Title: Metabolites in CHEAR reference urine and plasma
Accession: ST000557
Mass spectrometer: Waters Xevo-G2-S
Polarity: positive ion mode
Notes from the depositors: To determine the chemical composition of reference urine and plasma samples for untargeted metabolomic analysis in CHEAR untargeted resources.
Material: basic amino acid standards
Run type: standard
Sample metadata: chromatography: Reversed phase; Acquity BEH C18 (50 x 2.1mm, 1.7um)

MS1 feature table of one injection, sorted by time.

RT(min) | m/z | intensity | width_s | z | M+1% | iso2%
7.90 | 254.066 | 1.7e3 | 6 | - | - | -
7.90 | 111.521 | 1.2e3 | 7 | - | - | -
7.90 | 105.954 | 1.2e3 | 27 | - | - | -
7.90 | 168.076 | 1.1e3 | 10 | - | - | -
7.92 | 118.077 | 1.0e3 | 7 | - | - | -
7.92 | 107.061 | 7.8e2 | 13 | - | - | -
7.93 | 561.371 | 1.5e3 | 6 | - | - | -
7.93 | 1111.599 | 1.4e3 | 13 | - | - | -
7.93 | 301.084 | 1.4e3 | 6 | - | - | -
7.93 | 254.063 | 1.3e3 | 18 | - | - | -
7.95 | 168.084 | 1.5e3 | 10 | - | - | -
7.95 | 235.636 | 1.4e3 | 7 | - | - | -
7.95 | 378.328 | 1.4e3 | 13 | - | - | -
7.95 | 395.234 | 1.3e3 | 9 | - | - | -
7.95 | 587.546 | 1.2e3 | 8 | - | - | -
7.95 | 421.227 | 9.3e2 | 7 | - | - | -
7.95 | 173.106 | 5.9e2 | 12 | - | - | -
7.97 | 377.315 | 1.7e3 | 6 | - | - | -
7.97 | 1111.481 | 1.3e3 | 7 | 1 | 56 | -
7.97 | 158.091 | 8.1e2 | 5 | - | - | -
7.97 | 171.105 | 7.8e2 | 5 | - | - | -
7.97 | 533.127 | 7.7e2 | 6 | - | - | -
7.97 | 415.212 | 6.4e2 | 5 | - | - | -
7.97 | 393.213 | 5.2e2 | 8 | - | - | -
7.97 | 557.203 | 5.2e2 | 8 | - | - | -
7.98 | 172.082 | 7.2e2 | 5 | - | - | -
8.00 | 541.054 | 1.3e3 | 6 | - | - | -
8.00 | 149.082 | 1.3e3 | 8 | - | - | -
8.06 | 297.618 | 7.3e2 | 5 | - | - | -
8.07 | 594.224 | 3.4e2 | 4 | - | - | -
8.11 | 425.173 | 1.8e2 | 4 | - | - | -
8.11 | 575.771 | 1.3e2 | 7 | - | - | -
8.11 | 125.983 | 1.2e2 | 7 | - | - | -
8.14 | 556.103 | 2.6e2 | 14 | - | - | -
8.16 | 297.605 | 5.2e2 | 5 | - | - | -
8.16 | 557.332 | 4.3e2 | 9 | - | - | -
8.16 | 557.177 | 4.0e2 | 3 | - | - | -
8.16 | 102.035 | 4.0e2 | 7 | - | - | -
8.16 | 1134.505 | 3.2e2 | 7 | - | - | -
8.16 | 538.279 | 2.8e2 | 4 | - | - | -
